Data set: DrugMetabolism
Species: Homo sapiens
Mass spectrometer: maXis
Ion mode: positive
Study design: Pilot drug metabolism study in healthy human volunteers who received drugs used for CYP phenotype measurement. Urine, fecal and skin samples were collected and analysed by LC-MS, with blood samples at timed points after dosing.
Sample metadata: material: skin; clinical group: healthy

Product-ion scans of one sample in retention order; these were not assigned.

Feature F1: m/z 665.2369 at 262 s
351.121:100 337.104:80 352.124:18 338.112:12 663.435:5 663.371:4 353.124:4 339.108:4 133.084:3

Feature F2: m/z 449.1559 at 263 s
426.141:100 444.153:80 421.136:32 445.159:23 427.143:16 446.147:14 408.133:13 383.096:12 447.313:12 442.153:12 385.116:11 428.146:11 446.311:9 447.280:9 403.127:8 95.061:8 195.097:8 443.173:8 423.135:7 326.163:7 401.113:7 405.154:7 422.161:7 367.117:6 199.077:6 227.125:6 161.098:6 286.055:6 398.090:6 176.960:5 189.173:5 155.114:5 375.260:5 433.301:5 281.099:5 119.080:5

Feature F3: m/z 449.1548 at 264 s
444.149:100 426.142:77 421.137:60 445.151:36 447.272:26 403.128:25 446.147:20 424.140:15 367.098:13 442.152:13 385.118:12 379.089:11 447.311:11 405.167:10 383.095:10 422.130:9 225.032:9 329.207:9 183.136:8 423.142:8 85.064:8 355.052:8 420.144:8 251.054:7 387.153:7 365.085:7 427.133:7 245.056:7 337.097:7 362.254:7 256.092:7 192.937:6 420.751:6 408.130:6 419.138:6 250.056:6

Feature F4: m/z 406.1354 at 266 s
303.163:100 285.150:14 304.163:12 189.039:10 301.148:9 344.184:9 345.119:8 386.291:7 345.168:7 381.169:7 231.101:7 321.174:6 326.911:6 383.115:5 383.154:5 369.114:5 401.134:5 283.026:5 322.183:5 187.022:5 312.151:5 403.127:4 327.174:4 149.057:4 404.241:4 177.089:4 240.096:4 133.085:4 172.984:4 381.144:4 302.161:4 355.231:4 383.083:4 159.012:3 265.019:3 177.107:3

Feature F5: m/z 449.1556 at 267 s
444.150:100 421.136:99 426.141:62 403.122:27 445.151:26 422.135:20 385.114:17 447.273:16 446.152:15 442.160:14 408.124:13 428.138:13 383.106:11 427.139:11 303.163:11 447.307:10 220.995:9 367.087:9 339.178:9 373.081:8 423.120:8 420.129:8 446.117:8 447.364:8 344.183:7 256.957:7 306.147:7 381.073:7 421.068:7 407.148:7 135.065:6 179.094:6 345.054:6 351.061:6 419.148:6 212.120:6

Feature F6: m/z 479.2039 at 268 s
479.203:100 477.284:9 405.166:5 321.058:5 189.128:4 477.315:4 277.150:4 182.075:4 477.352:4 161.100:3 428.167:3 359.146:3 321.101:3 460.317:3 323.128:3 444.312:3 197.128:3 306.240:3 227.054:3 333.102:3 339.328:3 183.006:3 210.958:3 257.185:3 357.181:3 410.163:3 455.098:3 305.191:3 457.987:3 85.024:2 151.145:2 181.135:2 223.090:2 443.221:2 474.106:2 149.095:2

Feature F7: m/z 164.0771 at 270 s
105.030:100 164.077:21 106.032:13

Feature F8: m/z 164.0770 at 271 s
105.031:100 164.078:51 106.034:25 118.936:8 150.005:6 105.070:5 158.957:5 109.095:4 132.955:3

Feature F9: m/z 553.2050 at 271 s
553.202:100 149.058:18 551.324:13 177.112:10 333.095:8 550.315:7 551.573:5 551.657:4 551.275:3 549.811:3 221.077:3 146.089:3 251.822:3 335.145:3 289.176:2 355.173:2 89.049:2 227.202:2 265.140:2 293.215:2 233.084:2 272.195:2 453.263:2 535.310:2 341.095:2 306.120:2 133.066:2 194.083:2 264.958:2 397.244:2 527.551:2

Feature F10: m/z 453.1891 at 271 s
453.190:100 451.304:5 317.202:3 239.115:3 451.232:3 175.114:3 155.070:2 387.205:2 397.290:2 193.095:2 263.174:2 179.072:2 395.250:2 417.295:2 348.195:2 450.344:2 163.084:2 423.143:2 149.056:2 331.157:2 435.302:2 133.087:2 335.160:2 171.034:2 437.390:2 438.754:2 309.181:2 415.294:2 156.070:2 163.126:2 236.897:2 249.002:2 131.081:2 154.137:2 107.064:2 204.186:2

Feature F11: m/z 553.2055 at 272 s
553.205:100 551.319:15 551.658:10 551.568:7 333.094:5 133.082:2 550.349:2 177.114:2 210.121:2 334.104:2 493.236:1 89.054:1 535.999:1 117.087:1 149.058:1 451.229:1 550.247:1 261.114:1 431.163:1 550.402:1 213.133:1 439.242:1 124.079:1 537.335:1 549.776:1 550.840:1 193.080:1 367.247:1 371.157:1 551.186:1 540.998:1

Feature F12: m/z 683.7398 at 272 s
683.733:100 681.741:11 680.452:8 682.079:8 353.176:5 681.461:5 89.055:5 366.135:4 337.102:4 210.117:4 681.396:4 365.141:4 367.157:3 133.083:3 144.076:3 276.163:3 676.412:3 188.103:3 665.374:3 338.106:3 254.141:3 451.229:2 232.124:2 679.445:2 341.261:2 291.230:2 175.094:2 333.715:2 646.458:2 495.258:2

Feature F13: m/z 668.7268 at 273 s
668.725:100 667.060:19 133.085:8 666.712:7 385.166:6 166.089:6 407.211:6 89.056:6 163.074:5 188.102:5 666.418:4 87.041:4 327.253:4 365.142:4 311.058:3 289.194:3 661.733:3 177.115:3 665.742:3 353.177:3 311.205:3 591.842:2 146.089:2 333.716:2 666.859:2 291.234:2 653.675:2

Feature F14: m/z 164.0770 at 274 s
105.030:100 164.076:32 106.033:9

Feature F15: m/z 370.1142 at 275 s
163.074:100 105.030:57 370.114:11 164.076:10 357.042:7 311.058:7 106.032:6 253.016:5 309.096:4 317.011:4

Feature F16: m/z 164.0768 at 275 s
105.030:100 164.077:32 106.034:10

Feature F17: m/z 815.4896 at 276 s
815.486:100 813.008:12 813.510:10 133.084:5 177.113:3 812.481:2 221.138:2 291.230:2 89.055:2 247.207:1 812.538:1 175.094:1 772.430:1 232.128:1 131.069:1 188.100:1 265.167:1 166.089:1 804.497:1 124.076:1 144.074:1 333.212:1 155.097:1 451.232:1 811.526:1 782.983:1 165.089:1 273.231:1 287.179:1 199.123:1 255.160:1 219.121:1 595.326:1 210.123:1

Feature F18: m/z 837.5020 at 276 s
837.498:100 835.017:11 835.523:10 133.083:5 89.055:3 177.109:2 291.229:2 221.137:2 804.501:2 834.487:2 265.163:1 131.064:1 805.504:1 805.005:1 144.076:1 165.090:1 247.204:1 188.104:1 209.118:1 243.157:1 276.158:1 289.187:1 199.131:1 827.502:1 146.091:1 495.266:1 333.241:1 254.138:1 117.090:1 166.097:1 826.507:1

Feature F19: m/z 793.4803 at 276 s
793.473:100 790.992:11 791.494:10 133.083:5 177.110:4 89.054:4 790.462:3 221.138:3 373.202:3 291.232:2 247.207:2 453.162:2 166.088:2 175.093:2 265.162:2 243.149:1 146.091:1 782.980:1 87.040:1 287.179:1 335.260:1 333.217:1 199.121:1 124.075:1 134.086:1 165.087:1 219.125:1 155.098:1 267.176:1 353.214:1 495.257:1 144.074:1 147.079:1 451.224:1 85.096:1 311.206:1

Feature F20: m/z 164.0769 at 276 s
105.029:100 164.077:34 106.033:10

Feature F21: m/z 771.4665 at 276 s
771.460:100 768.980:14 769.485:11 133.083:7 177.110:4 768.454:4 291.230:3 89.055:3 221.138:3 247.203:2 243.152:2 265.163:2 155.096:2 199.124:2 427.105:1 232.129:1 87.038:1 168.106:1 178.110:1 166.086:1 309.189:1 131.067:1 433.049:1 190.119:1 117.089:1 146.092:1 124.077:1 353.219:1 163.073:1 165.090:1 335.258:1 738.452:1 210.117:1 728.409:1 495.260:1 760.467:1

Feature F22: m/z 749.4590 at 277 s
746.967:100 747.469:88 133.084:75 177.110:55 89.055:53 746.441:42 221.138:36 291.231:33 265.167:25 247.204:21 199.124:20 243.153:16 175.095:14 738.463:14 166.089:14 87.041:12 155.096:11 131.068:11 117.087:10 188.101:10 292.234:10 738.960:10 124.077:9 407.206:9 495.257:9 451.228:8 121.061:8 289.189:8 85.097:8 273.221:8 309.191:8 209.116:8 397.244:8 127.149:7 210.114:7 134.087:7

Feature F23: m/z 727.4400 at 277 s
727.435:100 724.956:12 725.455:9 133.083:6 177.111:6 221.138:4 89.055:3 291.231:3 724.425:2 265.161:2 87.040:2 243.152:2 247.204:2 155.097:1 199.124:1 716.442:1 724.264:1 165.089:1 716.944:1 287.176:1 335.258:1 694.430:1 309.189:1 117.088:1 131.068:1 694.932:1 219.125:1 166.090:1 451.228:1 85.096:1 311.204:1 121.061:1 188.100:1 289.189:1 175.094:1 146.093:1

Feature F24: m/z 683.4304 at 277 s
133.083:100 177.111:76 680.929:69 681.431:58 89.055:50 291.231:38 221.138:33 681.930:28 199.125:28 155.098:25 87.039:21 265.163:19 247.206:18 680.399:17 365.137:17 166.089:16 165.089:16 243.151:16 366.140:16 175.093:13 124.079:12 292.234:12 85.097:11 672.919:11 309.190:11 209.115:11 672.418:11 146.092:11 121.062:10 117.087:10 335.258:9 102.063:9 131.068:9 188.102:9 190.118:8 127.144:8

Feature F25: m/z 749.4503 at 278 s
749.447:100 746.967:13 747.471:11 133.082:7 177.112:4 89.055:3 175.093:2 291.233:2 155.097:2 746.440:2 221.136:2 243.152:2 738.455:1 247.204:1 738.956:1 716.946:1 717.442:1 144.075:1 355.229:1 265.164:1 287.177:1 165.089:1 210.116:1 87.038:1 199.125:1 166.092:1 232.132:1 273.219:1 333.718:1 407.204:1 188.102:1 121.061:1 716.449:1 451.232:1 131.068:1 127.144:1

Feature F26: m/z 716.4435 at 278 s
133.083:100 89.054:67 713.411:65 177.112:63 166.089:59 716.446:47 291.231:47 188.102:45 333.217:39 713.907:37 221.136:34 232.128:34 714.411:33 254.143:30 451.230:26 407.201:23 210.116:23 495.260:20 165.089:19 247.207:19 712.919:17 276.155:16 175.096:15 355.229:15 144.074:15 298.167:15 117.084:14 714.911:14 311.703:14 131.067:13 289.191:13 311.200:12 333.717:12 87.040:12 320.181:10 365.136:10

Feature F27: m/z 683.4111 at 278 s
683.408:100 680.930:9 681.431:7 177.111:5 133.084:4 291.230:3 221.137:2 89.056:2 199.125:2 680.401:1 672.417:1 243.150:1 155.097:1 265.164:1 247.206:1 672.920:1 131.069:1 292.236:1 87.040:1 451.230:1 210.117:1 407.205:1 188.101:1 165.090:1 673.416:1 650.403:1 166.088:1 335.261:1 121.062:1 168.105:1 365.136:1 175.097:1 209.117:1 620.363:1

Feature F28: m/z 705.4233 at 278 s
705.421:100 365.136:16 702.944:9 703.444:7 177.111:4 133.085:4 89.055:3 291.231:3 366.138:3 221.138:1 247.204:1 702.406:1 672.917:1 188.100:1 85.097:1 210.117:1 292.234:1 199.126:1 144.074:1 155.098:1 265.166:1 131.066:1 694.430:1 309.191:1 117.089:1 165.087:1 243.149:1 127.146:1 694.927:1 355.229:1 451.220:1 287.179:1 672.406:1 121.060:1 178.113:1 232.130:1

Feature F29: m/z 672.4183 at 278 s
133.083:100 669.384:69 89.054:58 177.112:51 669.879:46 188.102:43 232.130:38 333.220:34 247.205:32 254.145:31 210.116:29 291.231:29 672.413:28 407.208:27 166.087:24 451.232:24 144.075:24 355.227:23 670.382:23 221.136:23 311.202:20 276.158:20 495.256:20 289.190:17 355.732:15 85.097:14 165.088:13 333.715:13 265.158:13 335.257:12 670.881:12 609.855:11 377.243:11 363.176:11 609.344:10 273.223:10

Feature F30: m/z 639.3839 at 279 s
639.382:100 636.904:7 637.404:5 133.083:4 177.111:4 221.138:2 89.055:2 291.232:2 636.374:2 243.152:1 199.126:1 265.164:1 155.099:1 628.395:1 247.205:1 165.090:1 628.898:1 232.128:1 254.142:1 124.077:1 175.095:1 210.116:1 629.398:1 85.097:1 87.039:1 188.102:1 144.075:1 131.068:1

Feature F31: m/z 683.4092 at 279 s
683.408:100 680.929:8 133.083:5 681.430:4 177.111:3 89.054:2 221.138:2 680.399:2 291.232:2 247.206:1 672.419:1 131.067:1 146.091:1 166.089:1 337.108:1 124.077:1 144.074:1 175.097:1 254.142:1 199.123:1 495.257:1 155.096:1 134.087:1 365.136:1 366.144:1 451.233:1 672.922:1 335.171:1 650.404:1 353.176:1 209.117:1 243.149:1 287.179:1 463.244:1 681.582:1 188.101:1

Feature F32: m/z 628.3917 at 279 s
133.083:100 89.056:74 625.363:73 177.112:60 291.233:57 166.087:51 188.102:37 144.076:34 628.395:31 407.205:30 625.860:30 451.230:27 311.204:27 254.141:26 445.371:26 210.116:25 85.095:24 247.206:24 333.213:21 427.355:20 232.128:19 311.703:16 495.261:16 303.229:15 87.040:15 131.070:15 276.162:13 355.732:13 265.166:12 117.088:12 333.720:12 624.855:11 127.146:11 248.208:11 221.137:11 603.838:11

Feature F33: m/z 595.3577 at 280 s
595.356:100 133.083:5 592.876:3 593.379:3 89.055:3 177.111:3 592.345:3 199.126:2 221.141:2 291.230:1 584.870:1 165.090:1 188.103:1 584.361:1 521.799:1 247.206:1 155.098:1 124.078:1 87.039:1 232.127:1 209.117:1 121.062:1 85.096:1 127.145:1 451.231:1 265.168:1 210.116:1 276.155:1 175.094:1 254.141:1 521.294:1 166.088:1 147.076:1

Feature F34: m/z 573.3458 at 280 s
573.343:100 133.082:5 177.110:4 89.055:4 570.863:3 571.340:3 570.333:2 571.366:2 247.206:2 291.231:2 165.089:2 155.097:1 199.123:1 562.856:1 85.096:1 121.062:1 87.040:1 570.666:1 209.114:1 124.078:1 127.146:1 166.091:1 144.073:1 131.067:1 146.092:1 265.163:1 562.355:1 175.094:1 102.062:1 499.279:1 210.114:1 571.007:1 221.139:1 188.100:1

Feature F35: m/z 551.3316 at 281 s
551.330:100 133.084:7 177.111:4 89.055:4 548.326:3 549.355:3 243.149:2 85.098:2 548.848:2 291.229:1 102.065:1 87.038:1 221.137:1 144.073:1 247.202:1 188.103:1 199.122:1 451.228:1 209.120:1 165.090:1 265.160:1 166.087:1 124.080:1 127.146:1 175.095:1 149.092:1 131.067:1 292.237:1 549.814:1 155.099:1 289.190:1 225.136:1 377.239:1 549.511:1 103.033:1 363.180:1

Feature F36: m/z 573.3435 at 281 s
573.343:100 133.083:5 570.334:4 177.113:4 571.345:3 570.865:3 571.006:3 89.054:2 247.206:2 199.124:2 209.118:2 155.097:2 243.152:2 144.074:2 221.139:2 85.097:1 149.091:1 562.350:1 165.089:1 570.662:1 188.102:1 291.235:1 102.063:1 87.040:1 569.344:1 333.223:1 124.077:1 135.081:1 210.113:1 265.170:1 227.139:1 499.280:1 121.061:1 451.223:1 254.139:1 337.101:1

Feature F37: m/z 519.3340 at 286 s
517.372:100 519.333:48

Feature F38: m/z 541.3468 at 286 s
541.346:100 133.083:7 177.111:6 89.054:6 539.416:3 539.361:3 85.097:3 371.225:2 199.124:2 530.352:2 538.338:1 221.138:1 169.192:1 530.856:1 134.089:1 372.225:1 99.112:1 521.345:1 257.252:1 538.868:1 538.838:1 175.094:1 417.240:1 155.095:1 439.250:1 188.101:1 210.117:1 113.128:1 87.037:1 232.128:1 166.090:1 315.292:1 124.079:1 531.358:1

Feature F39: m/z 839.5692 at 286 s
839.569:100 837.552:3 836.997:1 835.597:1 836.633:1

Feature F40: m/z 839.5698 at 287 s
839.570:100 837.552:1 835.623:1 836.622:1
